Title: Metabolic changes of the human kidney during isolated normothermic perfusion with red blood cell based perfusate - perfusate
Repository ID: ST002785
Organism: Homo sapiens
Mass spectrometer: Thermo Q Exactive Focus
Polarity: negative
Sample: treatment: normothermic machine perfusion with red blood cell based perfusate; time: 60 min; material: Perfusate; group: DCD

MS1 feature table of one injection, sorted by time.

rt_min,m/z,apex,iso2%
12.35,191.055,5.7e4,-
12.35,570.848,2.4e5,-
12.35,128.035,1.8e5,-
12.35,239.997,1.5e5,-
12.35,608.803,1.4e5,-
12.35,414.874,1.3e5,-
12.35,204.913,9.8e4,-
12.35,360.931,8.9e4,-
12.35,198.981,8.5e4,-
12.35,668.739,8.2e4,-
12.35,78.956,7.4e4,-
12.35,272.063,5.9e4,-
12.35,528.827,5.7e4,-
12.35,552.798,5.1e4,-
12.35,314.889,5.0e4,-
12.35,659.985,5.0e4,-
12.35,605.956,4.5e4,-
12.35,343.820,4.1e4,-
12.36,336.970,1.8e5,-
12.36,466.058,1.0e5,-
12.36,162.939,7.3e4,-
12.36,186.077,7.0e4,-
12.36,168.050,5.7e4,-
12.36,117.055,3.6e4,-
12.36,338.968,3.5e4,-
12.36,318.876,1.4e5,-
12.36,180.952,9.3e4,-
12.36,135.030,5.0e4,-
12.37,134.973,6.6e4,-
12.37,220.944,3.0e5,-
12.37,424.853,1.4e5,-
12.37,630.784,1.4e5,-
12.37,286.916,9.4e4,-
12.37,422.861,8.5e4,-
12.37,556.897,5.9e4,-
12.37,612.819,5.6e4,-
12.37,603.981,5.4e4,-
12.37,346.937,5.3e4,-
12.37,173.071,4.5e4,-
12.37,734.767,4.4e4,-
12.37,151.041,4.0e4,-
12.38,274.887,2.5e5,-
12.38,274.916,2.0e5,-
12.38,240.992,1.7e5,-
12.38,240.973,1.5e5,-
12.38,454.822,1.0e5,-
12.38,418.973,1.0e5,-
12.38,400.879,9.7e4,-
12.38,318.895,7.3e4,-
12.38,578.880,7.1e4,-
12.38,582.000,6.5e4,-
12.38,459.924,5.6e4,-
12.38,354.891,3.9e4,-
12.38,288.082,3.8e4,-
12.38,596.845,1.5e5,-
12.38,356.889,1.3e5,-
12.38,260.998,7.7e4,-
12.38,340.858,7.1e4,-
12.38,681.967,5.6e4,-
12.38,418.892,4.8e4,-
12.39,302.947,1.8e5,-
12.39,322.000,1.6e5,-
12.39,378.916,9.5e4,-
12.39,496.877,8.7e4,-
12.39,232.915,6.1e4,-
12.40,179.056,7.0e4,-
12.40,460.829,4.9e4,-
12.40,460.920,4.5e4,-
12.40,242.944,2.0e5,-
12.40,264.953,5.8e4,-
12.40,138.019,5.1e4,-
12.40,368.919,4.5e4,-
12.41,480.903,3.0e5,-
12.41,614.811,2.2e5,-
12.41,592.829,1.9e5,-
12.41,652.766,1.6e5,-
12.41,536.824,1.2e5,-
12.41,395.887,1.1e5,-
12.41,439.106,1.0e5,-
12.41,435.844,9.9e4,-
12.41,250.144,6.2e4,-
12.41,380.876,6.2e4,-
12.41,703.949,4.8e4,-
12.41,486.020,4.5e4,-
12.41,336.890,4.2e4,-
12.41,284.897,3.5e4,-
12.41,378.897,1.5e5,-
12.41,361.992,7.8e4,-
12.41,143.071,7.0e4,-
12.41,127.996,6.0e4,-
12.42,306.902,2.0e5,-
12.42,76.979,7.4e4,-
12.42,526.079,5.0e4,-
12.42,96.977,4.9e4,-
12.42,420.882,1.4e5,-
12.42,512.853,1.2e5,-
12.42,377.921,1.0e5,-
12.42,466.953,8.6e4,-
12.42,149.072,8.4e4,-
12.42,396.971,5.7e4,-
